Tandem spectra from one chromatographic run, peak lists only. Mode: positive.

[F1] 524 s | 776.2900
#1 766.2471; 340
#2 760.1581; 152
#3 759.1421; 260
#4 758.1730; 999
#5 757.2541; 855
#6 751.8801; 386
#7 748.1281; 224
#8 740.3981; 343
#9 733.3600; 126
#10 732.2961; 203
#11 728.7051; 333
#12 719.7040; 93
#13 712.3130; 108
#14 711.3011; 209
#15 709.2501; 109
#16 662.3180; 102
#17 661.2231; 475
#18 660.1730; 743
#19 644.2061; 193
#20 636.6210; 119
#21 606.2631; 125
#22 587.3920; 173
#23 578.6760; 169
#24 566.3110; 151
#25 506.1410; 93
#26 495.2880; 155
#27 440.1611; 111
#28 421.1591; 169

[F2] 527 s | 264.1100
#1 262.1581; 284
#2 261.0080; 36
#3 250.0161; 191
#4 249.0470; 999
#5 248.0611; 165
#6 247.0451; 671
#7 246.0581; 140
#8 245.1761; 35
#9 235.0921; 75
#10 234.1881; 35
#11 222.0630; 98
#12 221.1570; 405
#13 220.1451; 545
#14 219.0930; 917
#15 218.0321; 137
#16 217.0030; 85
#17 206.1031; 108
#18 204.1391; 42
#19 178.9780; 32
#20 178.0751; 42
#21 161.0231; 33
#22 151.1201; 39

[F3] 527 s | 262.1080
#1 262.1091; 703
#2 249.1250; 797
#3 248.1551; 111
#4 247.0221; 216
#5 246.1170; 69
#6 245.0461; 192
#7 244.0680; 154
#8 243.0420; 65
#9 241.7931; 68
#10 236.0341; 66
#11 235.1421; 269
#12 234.1171; 116
#13 233.1371; 143
#14 221.0891; 305
#15 220.2271; 318
#16 219.1111; 999
#17 218.0450; 258
#18 217.1110; 941
#19 216.1311; 81
#20 207.0131; 107
#21 206.0301; 113
#22 204.9361; 58
#23 204.1181; 82
#24 193.1940; 69
#25 191.0831; 72
#26 188.0360; 52
#27 181.0581; 328
#28 176.0451; 65

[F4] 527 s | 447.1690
#1 431.0651; 96
#2 430.2211; 249
#3 429.2180; 355
#4 428.2101; 204
#5 420.2090; 61
#6 419.2341; 374
#7 418.2641; 86
#8 411.1301; 41
#9 410.2610; 41
#10 402.2010; 55
#11 401.2860; 190
#12 381.2111; 218
#13 380.1831; 360
#14 378.1190; 34
#15 334.1521; 70
#16 329.1181; 146
#17 328.1480; 999
#18 317.0630; 31
#19 316.1211; 129
#20 310.1641; 64
#21 301.0881; 40
#22 300.1940; 105
#23 284.0941; 47
#24 283.0701; 35
#25 277.0471; 58
#26 261.0510; 35
#27 259.0800; 37
#28 189.0300; 63

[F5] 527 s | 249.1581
#1 231.0921; 121
#2 204.0931; 59
#3 187.1321; 88
#4 186.0981; 999
#5 120.1540; 178

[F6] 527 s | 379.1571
#1 362.1451; 110
#2 361.1641; 199
#3 360.1920; 58
#4 351.9751; 139
#5 351.1331; 999
#6 350.2861; 94
#7 336.1081; 33
#8 334.2410; 89
#9 333.1501; 166
#10 297.1451; 74
#11 296.1190; 295
#12 282.1110; 44
#13 265.0461; 81
#14 264.1230; 223
#15 236.1710; 41
#16 207.1361; 57
#17 116.0870; 43

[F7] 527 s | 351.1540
#1 334.1080; 97
#2 333.1170; 143
#3 332.2631; 41
#4 323.1821; 56
#5 309.1631; 54
#6 307.1920; 43
#7 306.1571; 115
#8 283.1711; 95
#9 280.1601; 54
#10 278.0270; 33
#11 266.9120; 115
#12 266.0831; 999
#13 265.0771; 46
#14 238.0301; 131
#15 237.1361; 33
#16 232.1800; 39
#17 183.1531; 585

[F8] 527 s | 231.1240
#1 213.1370; 62
#2 203.1221; 64
#3 195.0521; 169
#4 188.0701; 59
#5 187.0811; 92
#6 186.1031; 95
#7 185.0831; 999
#8 160.0311; 41
#9 159.0701; 585
#10 130.0271; 58

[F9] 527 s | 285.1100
#1 268.0930; 124
#2 267.1230; 227
#3 257.1551; 37
#4 250.1941; 30
#5 249.2310; 36
#6 241.1631; 45
#7 223.0691; 34
#8 201.0821; 82
#9 187.1111; 40
#10 186.0661; 122
#11 185.0831; 999
#12 83.0301; 31

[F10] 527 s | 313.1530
#1 296.0950; 209
#2 295.1701; 235
#3 294.1111; 160
#4 286.0451; 178
#5 285.1111; 321
#6 284.0901; 199
#7 270.0961; 190
#8 269.1291; 440
#9 268.0191; 262
#10 267.0361; 456
#11 252.1071; 193
#12 244.0541; 155
#13 243.0751; 482
#14 241.1521; 284
#15 239.1650; 108
#16 232.0450; 143
#17 231.0511; 646
#18 226.0240; 107
#19 224.1231; 271
#20 223.1571; 165
#21 214.9841; 226
#22 212.1460; 130
#23 207.0870; 84
#24 206.1451; 640
#25 188.0260; 123
#26 185.9641; 165
#27 185.1131; 999
#28 168.0671; 371

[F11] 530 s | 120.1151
#1 104.0911; 50
#2 103.0621; 854
#3 94.1050; 114
#4 93.0950; 999
#5 91.0940; 99

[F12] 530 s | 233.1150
#1 216.0291; 31
#2 215.1181; 242
#3 205.1891; 89
#4 197.2231; 36
#5 188.1241; 518
#6 187.0971; 307
#7 171.1591; 54
#8 170.1051; 999
#9 148.0010; 48
#10 144.1500; 42
#11 120.9981; 34
#12 120.0831; 921
#13 86.0611; 541
#14 68.0921; 44

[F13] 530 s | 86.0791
#1 67.9531; 999

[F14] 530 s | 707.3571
#1 689.1880; 96
#2 679.5240; 60
#3 593.2300; 240
#4 592.3561; 555
#5 591.5740; 111
#6 575.1910; 50
#7 574.4350; 33
#8 565.0790; 51
#9 564.3931; 57
#10 554.2180; 39
#11 535.2240; 59
#12 496.2141; 47
#13 464.3350; 39
#14 441.1870; 133
#15 440.2190; 483
#16 439.2000; 52
#17 423.1981; 49
#18 422.1741; 174
#19 384.2381; 199
#20 383.1381; 999
#21 382.1000; 51
#22 334.8911; 42
#23 325.2541; 116
#24 296.1690; 37
#25 286.1960; 237
#26 268.1331; 58

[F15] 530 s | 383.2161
#1 365.0721; 70
#2 296.0951; 41
#3 287.0481; 109
#4 286.1010; 999
#5 268.2501; 39
#6 211.0850; 62
#7 173.0771; 145
#8 171.0271; 63
#9 141.9590; 50
#10 116.0911; 61

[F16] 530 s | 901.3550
#1 892.7330; 621
#2 886.0690; 187
#3 885.1650; 162
#4 884.2530; 579
#5 883.2660; 999
#6 878.8300; 180
#7 873.5790; 752
#8 866.2111; 594
#9 865.3210; 362
#10 861.6040; 248
#11 857.2870; 306
#12 856.4380; 210
#13 848.3210; 156
#14 838.4860; 189
#15 830.3561; 254
#16 806.9481; 190
#17 802.2751; 973
#18 785.3890; 169
#19 771.3810; 200
#20 762.2790; 148
#21 761.0070; 210
#22 732.3410; 266
#23 648.3360; 412
#24 601.1260; 183
#25 536.1700; 187
#26 528.2080; 154
#27 464.1631; 205
#28 438.2060; 310

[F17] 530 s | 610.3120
#1 593.2701; 249
#2 592.3080; 999
#3 583.3921; 61
#4 582.2820; 235
#5 539.2280; 40
#6 523.3201; 35
#7 521.1210; 53
#8 511.1700; 47
#9 495.1620; 32
#10 494.2841; 94
#11 493.2701; 555
#12 482.1701; 53
#13 468.1110; 73
#14 465.1400; 85
#15 464.1350; 133
#16 454.2380; 35
#17 439.1801; 74
#18 438.2220; 279
#19 436.2090; 111
#20 410.1601; 47
#21 400.0210; 65
#22 384.1811; 41
#23 383.2131; 305
#24 365.1810; 37
#25 339.1750; 43
#26 337.1850; 47
#27 268.1020; 41
#28 183.2051; 42

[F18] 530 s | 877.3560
#1 868.0450; 104
#2 860.3011; 537
#3 859.3630; 999
#4 858.3260; 414
#5 842.3151; 113
#6 841.3041; 544
#7 840.3441; 209
#8 835.5151; 96
#9 831.1871; 150
#10 822.7460; 89
#11 822.0370; 105
#12 819.4090; 130
#13 814.2680; 93
#14 811.1031; 545
#15 808.1330; 123
#16 803.1940; 107
#17 802.2970; 92
#18 794.4280; 110
#19 783.1750; 99
#20 766.3120; 129
#21 763.3170; 89
#22 762.4321; 420
#23 592.3831; 213
#24 590.7111; 97
#25 589.2361; 305
#26 555.1971; 91
#27 444.2500; 107
#28 383.2471; 108

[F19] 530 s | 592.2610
#1 575.1900; 308
#2 574.3070; 813
#3 565.2330; 149
#4 564.3051; 999
#5 547.1741; 71
#6 546.2800; 106
#7 535.3401; 49
#8 523.0771; 103
#9 521.2341; 71
#10 519.2820; 58
#11 505.1800; 78
#12 503.1620; 60
#13 495.3690; 41
#14 493.3291; 83
#15 490.2010; 138
#16 482.0991; 49
#17 481.2400; 71
#18 480.2621; 34
#19 479.1690; 86
#20 451.2601; 39
#21 450.2341; 299
#22 448.1901; 48
#23 405.2301; 168
#24 383.0970; 54
#25 382.0121; 55
#26 379.1400; 32
#27 337.1000; 35
#28 211.1410; 48

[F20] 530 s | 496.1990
#1 479.1490; 85
#2 478.1581; 999
#3 477.1530; 86
#4 460.1650; 328
#5 442.1790; 61
#6 431.2260; 56
#7 430.1701; 458
#8 352.1991; 120

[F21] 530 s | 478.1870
#1 461.1790; 210
#2 460.1481; 790
#3 450.2510; 36
#4 443.1400; 115
#5 442.1710; 430
#6 431.1660; 250
#7 430.1411; 999
#8 313.2330; 34
#9 285.1561; 41

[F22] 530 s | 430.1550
#1 414.2140; 41
#2 413.1391; 519
#3 412.2021; 108
#4 401.0451; 272
#5 386.1880; 43
#6 385.3020; 113
#7 384.2110; 423
#8 363.0240; 33
#9 362.1750; 50
#10 301.0850; 56
#11 284.0800; 266
#12 283.0611; 999
#13 266.1360; 60
#14 265.1951; 54
#15 244.1311; 199
#16 243.2801; 60
#17 236.0960; 53
#18 222.1171; 44
#19 211.0741; 75
#20 210.1161; 479
#21 199.1861; 58
#22 198.1471; 286
#23 192.1110; 52
#24 188.0380; 69
#25 175.1801; 57
#26 171.1260; 54
#27 166.0170; 76
#28 128.0491; 45

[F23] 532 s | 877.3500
#1 850.4221; 242
#2 849.3170; 999
#3 821.7231; 31
#4 731.2991; 84
#5 730.3160; 215
#6 612.3060; 57
#7 560.2751; 52
#8 463.2170; 146
#9 415.1500; 48
#10 406.2241; 81
#11 387.1581; 83

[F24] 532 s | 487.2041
#1 469.2260; 110
#2 416.0440; 42
#3 398.1771; 349
#4 380.2120; 31
#5 370.1560; 160
#6 342.0041; 61
#7 341.1440; 999
#8 317.0720; 49
#9 314.0771; 38
#10 313.1471; 651
#11 246.1180; 36
#12 242.0410; 327
#13 171.2121; 104

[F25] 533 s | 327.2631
#1 311.2050; 78
#2 310.2280; 555
#3 254.1981; 102
#4 253.1901; 999
#5 242.1101; 255
#6 239.2181; 193
#7 225.2280; 146
#8 214.1791; 122
#9 197.0741; 114

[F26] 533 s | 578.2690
#1 562.2501; 52
#2 561.2131; 270
#3 560.3030; 999
#4 551.3160; 251
#5 550.3281; 773
#6 535.2490; 96
#7 534.2460; 447
#8 533.2380; 152
#9 532.2421; 91
#10 521.2930; 143
#11 516.4191; 60
#12 509.2151; 46
#13 503.2440; 79
#14 495.4040; 43
#15 481.3380; 36
#16 476.2031; 61
#17 466.0890; 86
#18 465.2121; 497
#19 464.1301; 68
#20 448.1940; 63
#21 447.1610; 196
#22 438.3951; 36
#23 436.2301; 188
#24 420.1761; 67
#25 419.2341; 62
#26 408.2300; 54
#27 368.1681; 192
#28 323.0571; 56

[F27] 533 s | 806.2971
#1 789.2630; 344
#2 788.2841; 573
#3 787.3011; 784
#4 784.5440; 140
#5 782.3810; 210
#6 779.2950; 119
#7 777.2261; 224
#8 770.4150; 230
#9 769.3240; 212
#10 765.4020; 150
#11 761.4360; 193
#12 751.2480; 120
#13 745.9971; 147
#14 740.0021; 172
#15 691.3821; 119
#16 676.2391; 159
#17 675.3130; 260
#18 674.2861; 117
#19 618.3181; 131
#20 612.8461; 111
#21 579.2551; 629
#22 578.3271; 999
#23 568.1500; 230
#24 553.2520; 165
#25 538.2430; 130
#26 522.3351; 248
#27 521.2241; 638
#28 325.2390; 133

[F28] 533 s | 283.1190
#1 266.0721; 57
#2 265.0970; 242
#3 253.1021; 33
#4 248.0570; 52
#5 247.1231; 223
#6 240.0651; 172
#7 239.1071; 999
#8 237.1871; 43
#9 236.1611; 75
#10 235.1511; 289
#11 224.1050; 31
#12 223.1051; 104
#13 212.1431; 35
#14 211.1380; 197

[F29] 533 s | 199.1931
#1 86.1231; 999

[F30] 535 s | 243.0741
#1 227.0111; 55
#2 226.0951; 156
#3 216.1101; 123
#4 215.0111; 36
#5 213.9721; 35
#6 201.1370; 61
#7 200.1281; 603
#8 199.1081; 98
#9 198.0491; 777
#10 173.0060; 118
#11 172.0821; 999

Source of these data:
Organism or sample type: Trichophyton erinacei
MS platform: Orbitrap Fusion
Sample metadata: strain: IMI 101051; material: culture broth extract; extract: HP-20 resin, acetone eluate; medium: Sabouraud dextrose broth
Dataset: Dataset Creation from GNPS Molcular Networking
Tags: Hedgehog, Trichophyton, Benzylpenicillin
Repository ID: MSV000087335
